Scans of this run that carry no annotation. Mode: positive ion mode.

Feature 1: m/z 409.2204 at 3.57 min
Peak	m/z	rel_int
1	186.1106	0.18
2	202.0913	0.19
3	205.1249	0.16
4	206.0631	0.16
5	207.1208	0.13
6	210.1375	0.14
7	219.0156	0.14
8	223.1525	0.19
9	232.1017	0.14
10	236.1032	0.14
11	275.1644	0.13
12	282.0679	0.13
13	287.1533	0.14
14	315.1605	0.19
15	322.1653	0.17
16	333.1809	0.13
17	341.0813	0.13
18	379.1827	0.15
19	393.1934	0.12
20	393.2364	0.13
21	407.2015	0.64
22	409.2197	1.00

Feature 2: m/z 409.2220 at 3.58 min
Peak	m/z	rel_int
1	175.0980	0.15
2	205.0840	0.15
3	213.0499	0.14
4	218.1285	0.19
5	223.1420	0.18
6	230.1282	0.14
7	243.0785	0.16
8	251.1825	0.16
9	254.2022	0.16
10	265.2066	0.20
11	269.0886	0.17
12	273.0130	0.21
13	295.0017	0.16
14	311.1693	0.14
15	321.1677	0.14
16	330.1036	0.16
17	349.1443	0.21
18	350.1972	0.14
19	390.2640	0.15
20	391.2074	0.28
21	407.2036	0.54
22	409.2167	1.00

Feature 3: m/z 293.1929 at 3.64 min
Peak	m/z	rel_int
1	159.0539	0.31
2	187.0794	0.24
3	187.1102	0.22
4	189.1328	0.25
5	209.1114	0.25
6	211.1242	0.39
7	212.0979	0.44
8	217.1217	0.26
9	218.0837	0.32
10	219.1854	0.21
11	221.0579	0.28
12	230.1095	0.88
13	231.1181	0.29
14	232.1127	0.38
15	242.1088	0.24
16	245.1520	0.22
17	248.1184	1.00
18	249.1080	0.24
19	259.0969	0.26
20	261.1241	0.30
21	262.0942	0.22
22	291.1867	0.24

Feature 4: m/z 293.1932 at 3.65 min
Peak	m/z	rel_int
1	176.0502	0.21
2	181.1345	0.27
3	191.1152	0.17
4	194.0916	0.28
5	197.1188	0.15
6	202.1075	0.15
7	203.1474	0.22
8	211.1589	0.18
9	212.1038	0.36
10	219.1036	0.20
11	230.1072	1.00
12	231.1164	0.17
13	232.0515	0.15
14	235.0677	0.16
15	239.1038	0.15
16	241.0846	0.16
17	245.1449	0.16
18	248.1126	0.22
19	249.1050	0.15
20	257.1158	0.43
21	265.7584	0.20
22	267.0861	0.17

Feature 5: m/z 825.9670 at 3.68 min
Peak	m/z	rel_int
1	193.0912	0.11
2	193.1317	0.10
3	272.2081	0.10
4	309.1245	0.09
5	317.1048	0.10
6	335.1270	0.12
7	373.2769	0.12
8	381.1974	0.09
9	384.1295	0.10
10	432.2429	0.11
11	453.2438	0.09
12	460.2198	0.10
13	469.2908	0.13
14	485.2830	0.11
15	505.3477	0.09
16	557.1046	0.12
17	628.1947	0.09
18	665.4954	0.09
19	665.9722	0.09
20	682.1331	0.11
21	822.0113	0.12
22	825.9623	1.00

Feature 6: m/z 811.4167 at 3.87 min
Peak	m/z	rel_int
1	207.1759	0.21
2	237.1489	0.14
3	242.1462	0.16
4	383.1016	0.15
5	425.1482	0.32
6	427.1428	0.17
7	455.2760	0.27
8	455.3186	0.24
9	467.2663	0.16
10	467.3108	0.32
11	469.3278	0.18
12	471.3109	0.15
13	472.2662	0.16
14	487.3424	0.61
15	499.2398	0.15
16	500.1807	0.14
17	502.3207	0.34
18	503.3055	1.00
19	504.2976	0.21
20	507.2797	0.15
21	638.4005	0.15
22	677.7088	0.14

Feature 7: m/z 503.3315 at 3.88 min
Peak	m/z	rel_int
1	186.1235	0.14
2	199.1139	0.22
3	233.1235	0.15
4	253.1467	0.15
5	285.1493	0.15
6	297.1662	0.15
7	319.2107	0.17
8	343.1471	0.14
9	344.0935	0.14
10	389.2764	0.14
11	403.1391	0.13
12	449.3092	0.24
13	451.3201	0.14
14	465.3003	0.13
15	467.3168	1.00
16	468.3160	0.43
17	469.2533	0.15
18	469.3193	0.21
19	485.3312	0.63
20	486.3322	0.52
21	501.2837	0.14
22	503.3343	0.69

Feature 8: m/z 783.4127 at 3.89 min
Peak	m/z	rel_int
1	197.1339	0.19
2	205.1222	0.19
3	217.1601	0.33
4	247.1745	0.22
5	380.0958	0.22
6	428.2845	0.19
7	437.1707	0.18
8	439.2848	0.19
9	455.2744	0.47
10	456.6622	0.20
11	475.3057	1.00
12	476.3058	0.27
13	495.1088	0.23
14	505.1802	0.23
15	525.3213	0.28
16	555.5570	0.22
17	597.2794	0.21
18	606.7355	0.19
19	612.3254	0.20
20	615.1940	0.24
21	650.2326	0.24
22	680.8182	0.18

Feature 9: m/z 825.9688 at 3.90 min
Peak	m/z	rel_int
1	227.0576	0.08
2	305.0405	0.10
3	342.0906	0.11
4	439.6673	0.09
5	451.6526	0.09
6	455.3221	0.09
7	465.2946	0.31
8	466.2676	0.09
9	466.3134	0.17
10	471.2728	0.17
11	473.1712	0.10
12	483.3093	0.17
13	487.3123	0.12
14	501.3187	0.10
15	503.3412	0.09
16	513.1511	0.13
17	514.3046	0.09
18	525.3294	0.09
19	537.2670	0.10
20	700.2959	0.08
21	798.2565	0.09
22	825.9626	1.00

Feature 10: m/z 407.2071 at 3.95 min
Peak	m/z	rel_int
1	189.1259	1.00
2	199.1199	0.70
3	199.1477	0.66
4	210.0076	0.67
5	215.1109	0.70
6	217.1193	0.86
7	232.1222	0.75
8	243.0234	0.77
9	247.1375	0.75
10	272.1777	0.75
11	275.1255	0.86
12	277.1527	0.70
13	285.0996	0.70
14	285.1339	0.83
15	297.1407	0.73
16	321.1422	0.74
17	342.2527	0.77
18	344.1932	0.95
19	389.1640	0.73
20	389.1970	0.70
21	401.2213	0.98
22	405.1870	0.91

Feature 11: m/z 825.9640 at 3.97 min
Peak	m/z	rel_int
1	178.1287	0.08
2	229.0719	0.08
3	255.1720	0.07
4	260.1067	0.07
5	334.1747	0.07
6	389.1282	0.08
7	407.2109	0.07
8	410.3341	0.07
9	437.2182	0.08
10	437.2978	0.07
11	484.8725	0.09
12	500.3049	0.08
13	518.3287	0.07
14	550.1816	0.09
15	568.2350	0.07
16	632.3599	0.07
17	668.2435	0.08
18	712.0813	0.07
19	751.6827	0.08
20	751.7445	0.09
21	824.2762	0.08
22	825.9722	1.00

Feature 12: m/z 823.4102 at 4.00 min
Peak	m/z	rel_int
1	218.1613	0.15
2	228.1487	0.19
3	251.1980	0.18
4	269.1966	0.27
5	285.2292	0.14
6	372.1570	0.15
7	419.2990	0.16
8	449.2585	0.15
9	451.2864	0.18
10	466.7363	0.19
11	483.3022	0.21
12	486.0916	0.15
13	487.1134	0.16
14	497.2912	0.55
15	498.2956	0.32
16	501.3119	0.30
17	515.3004	1.00
18	516.3047	0.48
19	528.1470	0.15
20	548.5764	0.17
21	671.7391	0.15
22	821.3469	0.18

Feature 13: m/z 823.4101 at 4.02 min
Peak	m/z	rel_int
1	213.1284	0.26
2	255.1734	0.27
3	285.1819	0.27
4	325.1655	0.23
5	367.1047	0.30
6	425.2527	0.34
7	432.2557	0.24
8	439.3586	0.55
9	454.3044	0.24
10	463.2149	0.25
11	473.2517	0.26
12	481.0610	0.26
13	497.2857	0.59
14	515.3029	1.00
15	516.3014	0.61
16	533.6800	0.35
17	545.5485	0.24
18	668.3784	0.27
19	710.8967	0.27
20	820.4471	0.35
21	821.3658	0.23
22	823.4022	0.55

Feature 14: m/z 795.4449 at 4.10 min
Peak	m/z	rel_int
1	393.2738	0.05
2	439.2856	0.06
3	441.3074	0.06
4	451.2823	0.16
5	451.3201	0.38
6	452.3140	0.08
7	453.3390	0.18
8	454.3434	0.05
9	469.3315	0.78
10	470.3329	0.32
11	471.3374	0.17
12	485.3248	0.10
13	487.3066	1.00
14	487.3380	0.95
15	488.3092	0.39
16	488.3454	0.42
17	489.3415	0.14
18	615.3926	0.06
19	631.3837	0.13
20	649.3920	0.24
21	650.3942	0.21
22	651.3950	0.06

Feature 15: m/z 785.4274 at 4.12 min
Peak	m/z	rel_int
1	173.1569	0.08
2	247.1644	0.08
3	335.1963	0.08
4	354.2516	0.14
5	381.2390	0.07
6	383.0480	0.08
7	415.2188	0.07
8	423.2906	1.00
9	424.2921	0.31
10	424.3857	0.10
11	425.2898	0.07
12	441.2981	0.56
13	442.3121	0.18
14	457.2893	0.18
15	459.3058	0.26
16	476.3152	0.07
17	483.1667	0.08
18	503.1115	0.07
19	603.3507	0.19
20	604.3547	0.12
21	626.3116	0.07
22	743.2603	0.07

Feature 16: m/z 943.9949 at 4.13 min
Peak	m/z	rel_int
1	317.1743	0.16
2	327.0222	0.18
3	371.2643	0.17
4	386.4662	0.16
5	424.4794	0.24
6	429.1966	0.22
7	440.2417	0.22
8	441.0833	0.19
9	441.2454	0.16
10	455.3577	0.16
11	499.2165	0.25
12	548.6805	0.19
13	613.2281	0.17
14	615.1868	0.18
15	622.7188	0.20
16	658.2216	0.16
17	663.3541	0.19
18	742.1710	0.17
19	893.4202	0.18
20	897.3338	0.21
21	928.2989	0.17
22	943.9871	1.00

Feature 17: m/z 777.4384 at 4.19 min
Peak	m/z	rel_int
1	175.0778	0.09
2	201.1624	0.08
3	204.0793	0.07
4	222.0162	0.10
5	261.0665	0.09
6	313.6685	0.06
7	365.1476	0.07
8	367.2186	0.07
9	415.1790	0.07
10	439.2314	0.08
11	463.2158	0.07
12	469.3344	0.32
13	470.3336	0.08
14	477.3258	0.07
15	478.4380	0.10
16	484.2499	0.09
17	531.7018	0.08
18	538.7404	0.07
19	559.1140	0.07
20	693.9795	0.08
21	733.3883	0.07
22	777.4380	1.00

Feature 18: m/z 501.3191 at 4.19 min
Peak	m/z	rel_int
1	173.1282	0.21
2	177.0899	0.20
3	189.1277	0.25
4	211.1111	0.21
5	249.1808	0.21
6	269.0957	0.23
7	271.1883	0.27
8	274.1347	0.22
9	307.1180	0.24
10	324.1754	0.21
11	353.1842	0.20
12	379.1573	0.22
13	419.2136	0.20
14	421.3174	0.22
15	429.2824	0.20
16	471.3004	0.20
17	480.2648	0.20
18	483.3186	0.30
19	485.2823	0.27
20	486.3124	0.23
21	495.2480	0.21
22	501.3172	1.00

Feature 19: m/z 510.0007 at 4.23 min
Peak	m/z	rel_int
1	171.1187	0.40
2	175.1130	0.55
3	187.1120	0.35
4	221.1194	0.36
5	227.1152	0.42
6	239.1488	0.39
7	264.1547	0.40
8	331.1979	0.49
9	369.0102	0.41
10	376.9738	0.43
11	378.4654	0.40
12	385.1870	0.37
13	392.0739	0.36
14	402.2617	0.36
15	427.2519	0.37
16	447.2641	0.45
17	451.2459	1.00
18	451.5003	0.66
19	453.3297	0.42
20	454.9442	0.51
21	472.3055	0.36
22	507.2602	0.53

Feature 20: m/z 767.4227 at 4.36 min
Peak	m/z	rel_int
1	177.1320	0.06
2	246.1484	0.06
3	367.2583	0.07
4	371.1851	0.06
5	377.2879	0.11
6	389.1423	0.07
7	413.3141	0.08
8	423.2893	1.00
9	424.2921	0.25
10	425.2904	0.08
11	441.2980	0.27
12	442.3055	0.17
13	459.3102	0.13
14	487.6752	0.07
15	573.2430	0.08
16	603.3480	0.30
17	686.3795	0.06
18	705.2597	0.07
19	714.3612	0.06
20	735.3734	0.06
21	763.4711	0.06
22	765.3743	0.09

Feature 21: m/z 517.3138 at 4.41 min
Peak	m/z	rel_int
1	189.1687	0.26
2	217.1238	0.33
3	233.1138	0.27
4	257.1115	0.27
5	279.0899	0.25
6	313.1877	0.37
7	325.1525	0.22
8	329.2512	0.24
9	335.1911	0.27
10	342.9401	0.25
11	359.2098	0.22
12	369.6503	0.22
13	449.2727	0.34
14	453.3050	0.32
15	459.1883	0.25
16	460.2576	0.23
17	469.2809	0.25
18	471.2844	0.29
19	481.2822	0.25
20	499.2974	0.50
21	515.3378	0.29
22	517.3153	1.00

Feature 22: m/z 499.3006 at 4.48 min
Peak	m/z	rel_int
1	177.0945	0.33
2	185.1321	0.28
3	189.1637	0.24
4	215.1430	0.22
5	232.1290	0.45
6	255.1371	0.24
7	278.1756	0.27
8	313.2174	0.21
9	344.1034	0.22
10	344.1763	0.28
11	357.0661	0.26
12	370.2009	0.22
13	383.1191	0.42
14	399.2739	0.28
15	451.1976	0.21
16	465.2207	0.31
17	465.3034	0.31
18	471.3102	0.21
19	483.3196	0.29
20	484.3204	0.30
21	497.2842	0.54
22	499.3045	1.00

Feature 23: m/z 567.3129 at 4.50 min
Peak	m/z	rel_int
1	256.1412	0.08
2	265.1935	0.08
3	275.0955	0.08
4	289.0652	0.10
5	307.1057	0.07
6	327.1654	0.07
7	335.1972	0.10
8	351.1810	0.08
9	360.1191	0.08
10	411.1527	0.08
11	423.2081	0.10
12	425.1039	0.11
13	425.2272	0.10
14	474.2263	0.08
15	493.3519	0.07
16	499.1929	0.08
17	506.2468	0.12
18	514.2778	0.08
19	515.3230	0.09
20	534.2308	0.08
21	565.2974	0.08
22	567.3119	1.00

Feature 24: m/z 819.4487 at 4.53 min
Peak	m/z	rel_int
1	251.1882	0.07
2	269.1794	0.07
3	298.0574	0.08
4	300.1244	0.09
5	313.1392	0.07
6	345.0847	0.08
7	357.2142	0.09
8	375.1612	0.08
9	461.3248	0.08
10	469.2197	0.10
11	491.0751	0.07
12	497.2897	0.10
13	510.3230	0.07
14	510.6580	0.09
15	515.3553	0.07
16	553.6161	0.09
17	579.1613	0.07
18	765.4484	0.08
19	815.4144	0.14
20	816.4041	0.10
21	817.4238	0.31
22	819.4427	1.00

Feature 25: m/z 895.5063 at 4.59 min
Peak	m/z	rel_int
1	185.0136	0.21
2	203.0660	0.19
3	217.0778	0.20
4	225.0806	0.30
5	231.0806	0.20
6	232.0936	0.20
7	265.0745	0.22
8	287.0619	0.21
9	302.1438	0.21
10	379.2527	0.25
11	394.1736	0.30
12	419.3333	0.32
13	437.3433	0.53
14	455.3439	1.00
15	456.3522	0.21
16	505.1493	0.26
17	513.3173	0.22
18	555.2958	0.20
19	570.6393	0.22
20	595.2603	0.20
21	846.3634	0.19
22	892.4235	0.22

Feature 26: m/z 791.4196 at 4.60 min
Peak	m/z	rel_int
1	204.1479	0.11
2	206.0559	0.11
3	243.0878	0.16
4	290.0887	0.11
5	299.0985	0.17
6	309.1244	0.10
7	449.3120	0.20
8	453.2994	1.00
9	454.3056	0.27
10	455.3203	0.20
11	467.3149	0.31
12	468.3183	0.23
13	472.3546	0.11
14	483.3086	0.11
15	485.3208	0.32
16	486.3265	0.15
17	487.3603	0.13
18	597.2614	0.12
19	641.3302	0.17
20	642.3219	0.12
21	788.3917	0.13
22	791.4270	0.12

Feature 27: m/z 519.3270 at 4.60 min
Peak	m/z	rel_int
1	189.1276	0.79
2	213.1306	0.94
3	235.1674	1.00
4	245.1171	0.78
5	247.1351	0.93
6	317.1367	0.74
7	331.1902	0.63
8	356.2246	0.61
9	365.2514	0.63
10	369.2042	0.61
11	395.2608	0.60
12	423.2829	0.66
13	429.2878	0.59
14	455.2687	0.64
15	459.2327	0.62
16	466.3049	0.78
17	471.2409	0.61
18	483.2727	0.77
19	483.3072	0.82
20	499.3119	0.59
21	501.3054	0.87
22	517.3346	0.60

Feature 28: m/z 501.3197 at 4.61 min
Peak	m/z	rel_int
1	187.1339	0.25
2	187.1438	0.31
3	217.1240	0.25
4	217.1612	0.31
5	219.1376	0.41
6	231.1397	0.29
7	233.1534	0.24
8	243.1033	0.25
9	247.1731	0.24
10	253.1580	0.26
11	257.1498	0.25
12	257.1909	0.28
13	319.1954	0.25
14	391.3053	0.26
15	419.2900	0.34
16	427.2760	0.28
17	481.2600	0.24
18	481.3077	0.27
19	482.2917	0.26
20	483.3107	0.61
21	499.2967	0.33
22	501.3170	1.00

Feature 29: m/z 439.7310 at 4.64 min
Peak	m/z	rel_int
1	327.1729	0.07
2	328.1792	0.06
3	336.1808	0.09
4	337.1843	1.00
5	337.6832	0.28
6	338.1833	0.16
7	345.1838	0.18
8	345.6866	0.07
9	346.1896	0.13
10	346.6952	0.10
11	354.1918	0.21
12	354.6865	0.06
13	409.2069	0.08
14	410.2099	0.23
15	410.7208	0.10
16	418.2095	0.12
17	418.7215	0.10
18	419.2225	0.11
19	427.2129	0.06
20	427.7185	0.07
21	428.2229	0.13
22	437.2539	0.09

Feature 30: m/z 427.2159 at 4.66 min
Peak	m/z	rel_int
1	203.1755	0.16
2	219.0169	0.15
3	219.1167	0.15
4	325.2161	0.14
5	333.2044	0.14
6	336.1747	1.00
7	336.6804	0.51
8	337.1827	0.66
9	345.1794	0.96
10	345.6833	0.40
11	346.1958	0.18
12	351.2276	0.14
13	354.1893	0.71
14	354.6887	0.31
15	371.2094	0.16
16	409.2112	0.39
17	411.2185	0.24
18	418.2103	0.42
19	418.7048	0.40
20	425.2189	0.18
21	425.2422	0.18
22	427.2163	0.69

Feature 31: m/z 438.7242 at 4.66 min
Peak	m/z	rel_int
1	201.0045	0.16
2	251.1243	0.14
3	336.1833	0.15
4	336.6811	0.19
5	337.1827	1.00
6	337.6891	0.52
7	345.1812	0.85
8	345.6843	0.20
9	346.1862	0.36
10	354.1880	0.34
11	354.6933	0.49
12	355.1890	0.19
13	409.2054	0.28
14	409.7083	0.26
15	410.7159	0.29
16	418.2139	0.29
17	418.7167	0.13
18	419.2140	0.21
19	427.2180	0.49
20	427.7231	0.22
21	428.2241	0.17
22	428.7225	0.18

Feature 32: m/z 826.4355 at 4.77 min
Peak	m/z	rel_int
1	177.1939	0.45
2	228.1103	0.60
3	246.1135	0.38
4	256.1024	0.79
5	274.1027	0.62
6	275.1192	0.42
7	289.1510	0.41
8	292.1146	1.00
9	303.9505	0.37
10	308.1152	0.46
11	310.1263	0.84
12	311.1273	0.47
13	335.0812	0.38
14	383.1914	0.38
15	419.3013	0.58
16	427.6573	0.40
17	465.2308	0.39
18	467.3056	0.55
19	499.3005	0.40
20	502.3381	0.42
21	535.1316	0.42
22	694.3196	0.41

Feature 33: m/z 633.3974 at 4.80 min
Peak	m/z	rel_int
1	196.0982	0.12
2	199.1457	0.13
3	271.2032	0.14
4	277.2322	0.11
5	301.2144	0.13
6	323.0463	0.11
7	343.0808	0.12
8	383.1980	0.11
9	419.2859	0.14
10	437.3440	0.41
11	451.3079	0.14
12	452.7607	0.13
13	454.3407	0.12
14	455.3491	1.00
15	456.3707	0.15
16	471.3448	0.23
17	472.3486	0.22
18	473.3590	0.30
19	492.9767	0.12
20	524.2525	0.11
21	617.3979	0.13
22	633.3948	0.27

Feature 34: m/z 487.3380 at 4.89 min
Peak	m/z	rel_int
1	171.1198	0.13
2	179.1438	0.11
3	183.1135	0.16
4	187.1498	0.18
5	205.1267	0.11
6	215.1381	0.12
7	245.1570	0.13
8	266.1625	0.14
9	269.1917	0.11
10	273.1555	0.11
11	313.1770	0.19
12	319.2025	0.17
13	421.3180	0.13
14	425.2795	0.12
15	432.2903	0.13
16	433.3131	0.11
17	451.3244	0.40
18	453.3309	0.12
19	469.3318	1.00
20	470.3334	0.16
21	471.3416	0.12
22	485.3338	0.15

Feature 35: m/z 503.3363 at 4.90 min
Peak	m/z	rel_int
1	187.1440	0.14
2	189.1607	0.23
3	191.1440	0.08
4	229.1575	0.10
5	233.1535	0.21
6	235.1706	0.13
7	255.1745	0.08
8	269.1649	0.10
9	421.3069	0.17
10	423.2951	0.08
11	437.3046	0.19
12	439.3138	0.10
13	449.3008	0.11
14	455.3160	0.16
15	457.3373	0.21
16	458.3335	0.10
17	467.3201	0.21
18	483.3096	0.17
19	484.3139	0.13
20	485.3124	0.16
21	501.3171	0.49
22	503.3393	1.00

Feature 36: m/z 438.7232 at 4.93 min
Peak	m/z	rel_int
1	233.1555	0.04
2	253.1579	0.04
3	336.1772	1.00
4	336.6787	0.29
5	337.1786	0.06
6	338.1708	0.04
7	345.1803	0.12
8	345.6924	0.05
9	377.1494	0.04
10	409.2070	0.10
11	409.7106	0.14
12	410.2051	0.06
13	418.2175	0.11
14	427.2122	0.06
15	435.3220	0.16
16	436.3279	0.06

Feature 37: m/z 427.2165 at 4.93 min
Peak	m/z	rel_int
1	185.0122	0.12
2	201.1625	0.11
3	229.0935	0.07
4	313.1910	0.07
5	335.6772	0.13
6	336.1759	1.00
7	336.6796	0.45
8	337.1796	0.11
9	337.6857	0.11
10	339.2432	0.08
11	344.1716	0.15
12	345.1809	0.35
13	345.6801	0.19
14	346.1858	0.07
15	355.1895	0.10
16	409.2005	0.32
17	409.2537	0.07
18	409.7049	0.09
19	410.2108	0.19
20	410.7083	0.07
21	418.2049	0.23
22	418.7184	0.09

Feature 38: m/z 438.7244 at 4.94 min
Peak	m/z	rel_int
1	173.0938	0.16
2	214.9903	0.16
3	245.0300	0.16
4	285.1784	0.17
5	287.0460	0.23
6	335.1707	0.16
7	336.1774	1.00
8	336.2830	0.16
9	336.6823	0.38
10	337.1826	0.26
11	338.1771	0.21
12	344.1750	0.85
13	344.6719	0.41
14	345.1822	0.50
15	353.1759	0.22
16	353.6777	0.19
17	409.2098	0.45
18	409.6993	0.19
19	410.2014	0.16
20	418.2115	0.16
21	418.7191	0.22
22	435.3197	0.49

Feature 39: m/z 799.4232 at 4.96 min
Peak	m/z	rel_int
1	191.0436	0.02
2	213.1669	0.02
3	309.2019	0.02
4	373.1030	0.02
5	377.2201	0.02
6	421.1904	0.02
7	423.3160	0.02
8	437.3456	0.02
9	453.3328	0.02
10	469.3260	0.03
11	470.3286	0.04
12	486.3209	0.02
13	487.3420	0.02
14	603.1929	0.02
15	642.9200	0.02
16	723.8779	0.02
17	724.3885	0.02
18	796.9071	0.02
19	797.3046	0.02
20	797.4131	0.03
21	797.9157	0.03
22	799.4224	1.00

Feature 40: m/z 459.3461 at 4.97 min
Peak	m/z	rel_int
1	191.1061	0.32
2	195.1130	0.21
3	197.1304	0.34
4	207.1726	0.40
5	209.1344	0.20
6	213.1235	0.37
7	213.1673	0.25
8	215.1531	0.21
9	235.1462	0.32
10	243.1726	0.23
11	251.1738	0.19
12	255.1789	0.25
13	261.1486	0.21
14	267.1752	0.37
15	269.1864	0.28
16	301.2220	0.33
17	303.1314	0.27
18	319.2297	0.28
19	321.2208	0.21
20	423.3208	0.33
21	457.2190	0.21
22	459.3492	1.00

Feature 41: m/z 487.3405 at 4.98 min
Peak	m/z	rel_int
1	175.1150	0.17
2	185.1294	0.22
3	195.0974	0.15
4	227.1457	0.22
5	230.1631	0.17
6	231.1761	0.20
7	235.1461	0.17
8	243.1763	0.18
9	245.1548	0.17
10	251.1475	0.15
11	251.1667	0.25
12	261.1568	0.19
13	271.2079	0.14
14	331.1769	0.16
15	355.2300	0.17
16	451.3209	0.14
17	468.3112	0.15
18	469.2910	0.23
19	469.3228	0.24
20	484.3098	0.14
21	485.3265	0.18
22	487.3445	1.00

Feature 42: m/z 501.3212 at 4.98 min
Peak	m/z	rel_int
1	173.1300	0.13
2	189.0910	0.14
3	203.1401	0.30
4	213.1240	0.13
5	215.1494	0.15
6	223.0982	0.13
7	231.1325	0.15
8	269.1506	0.18
9	281.1513	0.13
10	285.1852	0.14
11	350.1706	0.15
12	409.3107	0.14
13	417.2740	0.19
14	463.2816	0.14
15	465.3059	0.26
16	466.2909	0.17
17	466.9332	0.14
18	473.2890	0.15
19	481.2916	0.17
20	483.3234	0.25
21	485.3201	0.17
22	501.3173	1.00

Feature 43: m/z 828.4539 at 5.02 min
Peak	m/z	rel_int
1	204.1062	0.14
2	211.0682	0.14
3	228.1024	0.80
4	233.1470	0.14
5	254.0825	0.14
6	264.1275	0.20
7	274.1058	0.40
8	292.1198	0.22
9	308.2307	0.13
10	310.1304	0.16
11	311.1431	0.17
12	325.1648	0.14
13	371.0394	0.16
14	378.2656	0.18
15	437.3350	0.20
16	453.2949	0.18
17	456.3573	0.19
18	468.3189	0.17
19	483.3252	0.21
20	731.3942	0.15
21	792.4697	0.13
22	825.9549	1.00

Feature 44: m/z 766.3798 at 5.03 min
Peak	m/z	rel_int
1	210.0913	0.07
2	228.1034	1.00
3	229.1033	0.30
4	246.1145	0.21
5	250.1065	0.24
6	256.0970	0.63
7	257.1024	0.10
8	274.1083	0.87
9	275.1139	0.15
10	292.1172	0.75
11	293.1190	0.09
12	310.1286	0.61
13	311.1324	0.10
14	377.2410	0.12
15	393.2402	0.07
16	395.2679	0.09
17	411.2517	0.37
18	412.2577	0.06
19	429.2679	0.14
20	439.2494	0.11
21	457.2586	0.10
22	471.3594	0.11

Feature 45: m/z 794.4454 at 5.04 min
Peak	m/z	rel_int
1	228.1021	1.00
2	229.1018	0.26
3	246.1140	0.17
4	256.0970	0.29
5	261.1687	0.14
6	274.1058	0.99
7	292.1190	0.44
8	310.1300	0.73
9	421.3117	0.21
10	431.3043	0.23
11	438.3244	0.17
12	449.3061	0.62
13	451.3125	0.19
14	452.3213	0.19
15	467.3091	0.34
16	469.3286	0.57
17	470.3343	0.31
18	471.3456	0.22
19	485.3302	0.97
20	486.3344	0.35
21	543.3309	0.17
22	708.6630	0.15

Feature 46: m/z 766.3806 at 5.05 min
Peak	m/z	rel_int
1	228.1035	1.00
2	228.1348	0.12
3	229.1064	0.18
4	246.1108	0.16
5	256.0973	0.52
6	274.1080	0.68
7	275.1003	0.13
8	292.1185	0.50
9	310.1309	0.41
10	375.2253	0.17
11	393.2435	0.18
12	395.2522	0.11
13	404.2283	0.10
14	419.3356	0.12
15	439.3597	0.19
16	457.2599	0.18
17	458.2569	0.10
18	477.1159	0.16
19	478.1187	0.11
20	484.2080	0.11
21	763.1667	0.38
22	764.1599	0.26

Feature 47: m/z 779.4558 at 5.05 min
Peak	m/z	rel_int
1	205.1241	0.12
2	207.1759	0.11
3	277.1438	0.12
4	317.2054	0.11
5	405.3233	0.16
6	421.3163	0.22
7	423.3330	0.12
8	435.3365	0.28
9	437.3391	0.99
10	438.3463	0.29
11	439.3347	0.14
12	440.3173	0.14
13	451.3258	0.34
14	455.3563	1.00
15	456.3648	0.49
16	469.3333	0.52
17	470.3382	0.36
18	471.3494	0.16
19	473.3792	0.13
20	535.2409	0.14
21	537.2720	0.12
22	693.9810	0.27

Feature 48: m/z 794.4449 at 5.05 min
Peak	m/z	rel_int
1	205.1239	0.28
2	228.1012	1.00
3	228.1399	0.22
4	229.1100	0.44
5	230.0765	0.23
6	246.1077	0.34
7	257.0992	0.22
8	274.1065	0.65
9	292.1175	0.97
10	310.1286	0.26
11	317.2087	0.26
12	333.2000	0.23
13	405.2789	0.25
14	431.3076	0.28
15	449.3015	0.97
16	450.3122	0.27
17	451.3197	0.75
18	452.3272	0.24
19	469.3339	0.54
20	470.3290	0.21
21	485.3296	0.77
22	558.2634	0.22

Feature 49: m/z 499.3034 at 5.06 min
Peak	m/z	rel_int
1	181.0995	0.63
2	190.0493	0.37
3	190.1306	0.40
4	192.1507	0.35
5	205.1234	0.44
6	205.1492	0.38
7	219.1406	0.48
8	233.1552	0.39
9	277.1339	0.46
10	281.1332	0.35
11	319.1893	0.54
12	345.1634	0.40
13	345.3041	0.48
14	353.6841	0.48
15	377.6817	0.39
16	437.3018	0.40
17	439.2801	0.73
18	453.3019	0.70
19	456.3212	0.38
20	483.2837	0.36
21	497.2854	1.00
22	497.3238	0.62

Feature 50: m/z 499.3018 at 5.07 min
Peak	m/z	rel_int
1	173.1291	0.12
2	175.1451	0.13
3	177.0905	0.12
4	185.1336	0.14
5	209.1333	0.11
6	219.1690	0.11
7	229.0854	0.13
8	235.1696	0.15
9	241.1528	0.16
10	323.2013	0.10
11	335.2029	0.13
12	358.1783	0.11
13	427.3099	0.10
14	429.0038	0.11
15	453.2942	0.14
16	455.3145	0.14
17	481.2967	0.34
18	483.2899	0.10
19	483.3332	0.11
20	497.2855	0.22
21	497.3084	0.22
22	499.2944	1.00

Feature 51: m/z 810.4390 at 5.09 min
Peak	m/z	rel_int
1	166.0850	0.06
2	228.1010	1.00
3	229.1051	0.19
4	246.1110	0.18
5	250.1089	0.06
6	256.0955	0.39
7	264.1204	0.06
8	274.1071	0.71
9	275.1121	0.06
10	292.1158	0.78
11	293.1193	0.08
12	310.1295	0.74
13	311.1305	0.11
14	419.2914	0.15
15	421.3057	0.07
16	433.2801	0.06
17	437.3040	0.24
18	438.2982	0.06
19	453.3386	0.09
20	483.3143	0.10
21	483.3426	0.06
22	493.2419	0.06

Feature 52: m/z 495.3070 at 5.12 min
Peak	m/z	rel_int
1	174.0932	0.07
2	187.1449	0.06
3	209.1332	0.09
4	215.1433	0.06
5	219.1856	0.06
6	239.1745	0.09
7	246.1400	0.06
8	263.1418	0.07
9	307.2214	0.06
10	321.2267	0.07
11	325.1523	0.06
12	335.2657	0.13
13	336.2568	0.13
14	339.1700	0.08
15	365.1994	0.06
16	419.2581	0.06
17	437.2634	0.87
18	438.2690	0.13
19	438.3322	0.06
20	439.3218	0.07
21	477.2146	0.07
22	495.3121	1.00

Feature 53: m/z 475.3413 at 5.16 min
Peak	m/z	rel_int
1	189.1626	0.21
2	195.1162	0.20
3	215.1855	0.25
4	227.1469	0.17
5	233.1167	0.18
6	241.1955	0.18
7	247.1653	0.23
8	251.1757	0.24
9	275.1876	0.17
10	284.2092	0.17
11	285.1845	0.28
12	287.1952	0.17
13	337.2566	0.19
14	373.1577	0.18
15	395.2934	0.22
16	421.3047	0.41
17	437.2962	0.29
18	439.3250	0.17
19	455.3184	0.21
20	457.3326	1.00
21	458.3361	0.38
22	475.3376	0.81

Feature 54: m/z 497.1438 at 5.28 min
Peak	m/z	rel_int
1	184.0729	0.51
2	185.1308	0.64
3	213.1679	0.53
4	245.1492	0.67
5	258.1546	0.57
6	265.1483	0.51
7	271.1639	0.72
8	273.1769	0.58
9	285.1276	0.51
10	288.1444	0.61
11	291.1043	0.54
12	301.1790	1.00
13	301.2545	0.53
14	335.2609	0.76
15	407.2888	0.64
16	408.3000	0.60
17	439.2805	0.65
18	445.3268	0.51
19	453.2972	0.56
20	461.2730	0.54
21	480.3527	0.49
22	495.3070	0.61

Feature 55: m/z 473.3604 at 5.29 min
Peak	m/z	rel_int
1	185.1331	0.12
2	187.1469	0.16
3	189.1654	0.22
4	191.1806	0.20
5	200.1500	0.13
6	205.1576	0.23
7	211.1186	0.12
8	219.1716	0.18
9	223.1692	0.12
10	229.1545	0.19
11	237.1647	0.14
12	247.1657	0.20
13	271.1993	0.17
14	274.1530	0.12
15	291.2096	0.12
16	301.2119	0.33
17	319.2294	0.16
18	331.2256	0.19
19	455.3100	0.17
20	455.3550	0.26
21	471.3130	0.14
22	473.3592	1.00

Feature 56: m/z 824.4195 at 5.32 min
Peak	m/z	rel_int
1	228.1021	1.00
2	229.1057	0.22
3	246.1101	0.18
4	250.1072	0.08
5	256.0979	0.71
6	257.0992	0.14
7	264.1196	0.12
8	274.1064	0.69
9	275.1136	0.10
10	292.1184	0.94
11	293.1174	0.11
12	301.1786	0.05
13	310.1274	0.58
14	311.1276	0.09
15	435.2804	0.06
16	451.2779	0.10
17	453.2968	0.07
18	479.2742	0.05
19	480.2877	0.07
20	822.0271	0.09

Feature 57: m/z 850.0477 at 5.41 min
Peak	m/z	rel_int
1	228.1026	0.11
2	256.0965	0.04
3	292.1147	0.08
4	677.3997	0.05
5	808.0009	1.00
6	808.9974	0.17

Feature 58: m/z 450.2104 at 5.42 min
Peak	m/z	rel_int
1	188.1410	0.56
2	197.1299	0.18
3	200.1486	0.20
4	210.1454	0.20
5	213.1216	0.20
6	219.1393	0.17
7	227.0232	0.25
8	249.1451	0.20
9	271.1536	0.17
10	303.2371	0.20
11	315.1989	0.29
12	353.2276	0.20
13	355.1980	0.21
14	376.2074	0.18
15	379.0323	0.26
16	390.1868	1.00
17	406.1436	0.29
18	408.1771	0.17
19	421.3026	0.16
20	434.3065	0.26
21	448.2751	0.27
22	450.2161	0.29

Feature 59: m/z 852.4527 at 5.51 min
Peak	m/z	rel_int
1	228.1002	0.32
2	229.1064	0.07
3	246.1103	0.05
4	256.0941	0.16
5	274.1077	0.24
6	292.1185	0.38
7	310.1282	0.29
8	311.1327	0.09
9	419.2918	0.07
10	438.3088	0.05
11	483.3067	0.07
12	675.9911	0.08
13	808.0010	1.00
14	809.0000	0.24

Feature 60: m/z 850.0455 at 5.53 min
Peak	m/z	rel_int
1	228.1043	0.13
2	246.1094	0.05
3	256.1025	0.09
4	274.1075	0.08
5	292.1182	0.08
6	310.1278	0.16
7	808.0010	1.00
8	808.9970	0.22

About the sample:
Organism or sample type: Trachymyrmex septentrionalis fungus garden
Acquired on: maXis
Extract: dichloromethane/methanol
Material: fungus garden
Method: C18 reversed phase, ESI, maXis Q-TOF
Dataset: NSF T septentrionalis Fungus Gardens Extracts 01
